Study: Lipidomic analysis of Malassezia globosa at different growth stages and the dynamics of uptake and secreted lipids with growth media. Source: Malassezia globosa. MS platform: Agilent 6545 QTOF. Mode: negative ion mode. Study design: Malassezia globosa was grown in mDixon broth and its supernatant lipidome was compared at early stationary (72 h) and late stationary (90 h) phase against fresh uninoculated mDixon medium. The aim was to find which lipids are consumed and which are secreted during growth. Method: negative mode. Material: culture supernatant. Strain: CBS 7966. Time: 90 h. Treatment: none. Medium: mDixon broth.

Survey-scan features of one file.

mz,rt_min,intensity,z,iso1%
139.007,13.07,9.9e2,-,-
234.026,13.09,1.2e3,-,-
190.019,13.10,1.9e3,-,-
255.234,13.11,9.3e2,-,-
185.010,13.12,1.0e3,-,-
235.023,13.13,1.1e3,-,-
103.002,13.14,2.0e3,-,-
231.010,13.15,1.0e3,-,-
532.320,13.15,9.7e2,-,-
128.002,13.18,1.4e3,-,-
221.024,13.20,1.1e3,-,-
245.029,13.21,1.3e3,-,-
221.009,13.22,9.5e2,-,-
176.020,13.23,1.1e3,-,-
1005.228,13.24,2.0e3,-,-
1004.231,13.24,1.1e3,-,-
246.065,13.25,9.6e2,-,-
1006.228,13.25,2.3e3,1,72
128.999,13.27,1.3e3,-,-
335.013,13.27,1.0e3,-,-
219.010,13.28,9.8e2,-,-
173.010,13.28,1.7e3,-,-
473.402,13.28,1.7e3,-,-
339.201,13.29,1.9e3,-,-
474.405,13.29,9.2e2,-,-
190.019,13.30,1.5e3,-,-
168.836,13.30,1.0e3,-,-
218.032,13.31,1.4e3,-,-
123.902,13.31,1.4e3,-,-
959.240,13.32,1.8e3,-,-
960.242,13.35,1.4e3,1,78
239.060,13.35,9.1e2,-,-
415.321,13.36,9.6e2,-,-
223.028,13.36,9.6e2,-,-
246.065,13.37,9.6e2,-,-
161.005,13.38,1.9e3,-,-
102.005,13.38,1.2e3,-,-
1093.244,13.38,1.1e3,-,-
148.007,13.38,9.7e2,-,-
529.323,13.40,1.0e3,-,-
165.041,13.40,1.2e3,-,-
177.017,13.40,1.2e3,-,-
248.025,13.42,2.2e3,-,-
132.013,13.43,2.3e3,-,-
202.998,13.43,1.1e3,-,-
193.012,13.43,1.0e3,-,-
176.020,13.43,1.1e3,-,-
160.009,13.43,1.0e3,-,-
219.011,13.43,9.9e2,-,-
107.025,13.44,1.0e3,-,-
149.005,13.45,1.4e3,-,-
206.015,13.49,1.5e3,-,-
218.051,13.49,9.5e2,-,-
234.026,13.53,1.2e3,-,-
109.041,13.53,1.1e3,-,-
247.024,13.54,1.8e3,-,-
246.065,13.55,1.2e3,-,-
105.017,13.56,1.7e3,-,-
159.021,13.58,1.1e3,-,-
231.013,13.58,1.2e3,-,-
104.021,13.59,9.4e2,-,-
102.005,13.60,9.3e2,-,-
262.038,13.61,1.1e3,-,-
142.925,13.63,9.9e2,-,-
246.026,13.63,1.5e3,-,-
103.001,13.65,2.2e3,-,-
175.874,13.65,9.8e2,-,-
221.024,13.65,1.2e3,-,-
159.031,13.65,9.7e2,-,-
235.023,13.66,1.2e3,-,-
104.001,13.69,9.8e2,-,-
104.021,13.69,9.5e2,-,-
248.971,13.71,2.4e3,-,-
173.011,13.73,1.6e3,-,-
230.014,13.74,1.2e3,-,-
217.035,13.74,1.1e3,-,-
107.025,13.75,9.3e2,-,-
134.894,13.75,9.2e2,-,-
915.212,13.79,9.7e2,-,-
160.008,13.79,9.7e2,-,-
582.513,13.80,1.7e3,1,51
173.011,13.80,1.5e3,-,-
160.012,13.81,1.3e3,-,-
159.024,13.81,9.3e2,-,-
235.022,13.82,9.4e2,-,-
156.013,13.86,1.7e3,-,-
459.316,13.86,9.4e2,-,-
1095.858,13.86,1.3e3,-,-
132.923,13.87,1.7e3,-,-
176.020,13.87,9.1e2,-,-
189.022,13.89,1.2e3,-,-
148.008,13.89,1.1e3,-,-
160.011,13.90,1.1e3,-,-
1007.900,13.91,1.3e3,-,-
219.049,13.91,1.1e3,-,-
105.017,13.92,1.4e3,-,-
116.025,13.92,1.2e3,-,-
417.323,13.93,1.2e3,-,-
1008.902,13.94,9.7e2,-,-
443.351,13.95,9.4e2,-,-
219.029,13.95,1.7e3,-,-
248.024,13.96,1.9e3,-,-
1033.915,13.96,9.8e2,-,-
245.029,13.97,1.1e3,-,-
451.294,13.98,1.1e3,-,-
145.016,13.99,9.5e2,-,-
136.862,13.99,1.2e3,-,-
206.016,13.99,1.0e3,-,-
102.005,13.99,9.7e2,-,-
230.015,13.99,9.3e2,-,-
558.331,14.00,1.6e3,-,-
129.002,14.00,9.3e2,-,-
529.322,14.01,9.1e2,-,-
246.064,14.03,9.2e2,-,-
340.205,14.04,9.7e2,-,-
193.012,14.04,1.2e3,-,-
220.028,14.05,1.0e3,-,-
231.011,14.05,9.6e2,-,-
177.002,14.07,1.0e3,-,-
128.999,14.08,1.4e3,-,-
262.038,14.08,9.8e2,-,-
161.004,14.09,1.7e3,-,-
239.060,14.11,9.5e2,-,-
263.035,14.11,9.1e2,-,-
192.014,14.12,1.0e3,-,-
218.032,14.14,1.5e3,-,-
559.476,14.14,1.3e3,-,-
139.007,14.15,1.2e3,-,-
129.004,14.16,9.9e2,-,-
608.463,14.20,1.3e3,-,-
235.022,14.20,1.4e3,-,-
221.024,14.20,1.0e3,-,-
472.315,14.21,1.2e3,-,-
132.013,14.22,2.0e3,-,-
104.001,14.24,9.8e2,-,-
983.993,14.25,1.1e3,-,-
145.016,14.25,9.1e2,-,-
337.206,14.26,1.5e3,-,-
529.326,14.27,9.8e2,-,-
233.029,14.27,9.4e2,-,-
245.028,14.28,1.0e3,-,-
730.620,14.29,9.9e2,-,-
146.012,14.29,1.9e3,-,-
185.010,14.30,1.1e3,-,-
206.014,14.31,1.4e3,-,-
220.027,14.32,1.1e3,-,-
231.013,14.33,1.1e3,-,-
486.337,14.33,1.0e3,-,-
429.304,14.33,1.0e3,-,-
172.830,14.34,1.2e3,-,-
159.021,14.34,1.1e3,-,-
160.012,14.35,1.3e3,-,-
247.024,14.37,1.2e3,-,-
111.011,14.37,1.1e3,-,-
415.324,14.37,9.7e2,-,-
102.005,14.38,9.3e2,-,-
657.549,14.38,1.7e3,1,46
459.315,14.38,1.0e3,-,-
104.001,14.39,9.1e2,-,-
255.234,14.43,9.1e2,-,-
460.315,14.43,1.4e3,-,-
109.041,14.43,1.1e3,-,-
462.312,14.46,9.1e2,-,-
416.327,14.50,1.0e3,-,-
532.320,14.51,1.1e3,-,-
146.012,14.52,1.7e3,-,-
473.312,14.53,9.4e2,-,-
1079.248,14.54,1.8e3,-,-
1081.246,14.54,1.7e3,1,61
165.041,14.55,1.3e3,-,-
1167.263,14.55,1.3e3,1,80
1078.248,14.55,1.0e3,-,-
1080.247,14.56,1.8e3,-,-
230.014,14.56,9.8e2,-,-
239.060,14.58,1.4e3,-,-
223.029,14.58,1.3e3,-,-
161.005,14.58,1.1e3,-,-
1169.260,14.58,9.5e2,1,88
218.053,14.58,1.2e3,-,-
105.018,14.59,1.7e3,-,-
163.003,14.65,1.4e3,-,-
218.031,14.65,1.3e3,-,-
1034.260,14.65,1.2e3,-,-
335.013,14.65,1.0e3,-,-
156.015,14.66,1.4e3,-,-
1035.257,14.66,1.2e3,1,56
1033.260,14.67,1.5e3,-,-
160.009,14.67,1.2e3,-,-
162.007,14.68,1.1e3,-,-
247.062,14.70,1.4e3,-,-
246.027,14.75,1.9e3,-,-
490.315,14.75,9.6e2,-,-
246.065,14.77,9.5e2,-,-
159.033,14.78,9.3e2,-,-
473.310,14.79,1.1e3,-,-
247.060,14.79,9.6e2,-,-
113.003,14.80,2.5e3,-,-
102.005,14.81,1.1e3,-,-
517.317,14.82,9.2e2,-,-
472.315,14.82,1.0e3,-,-
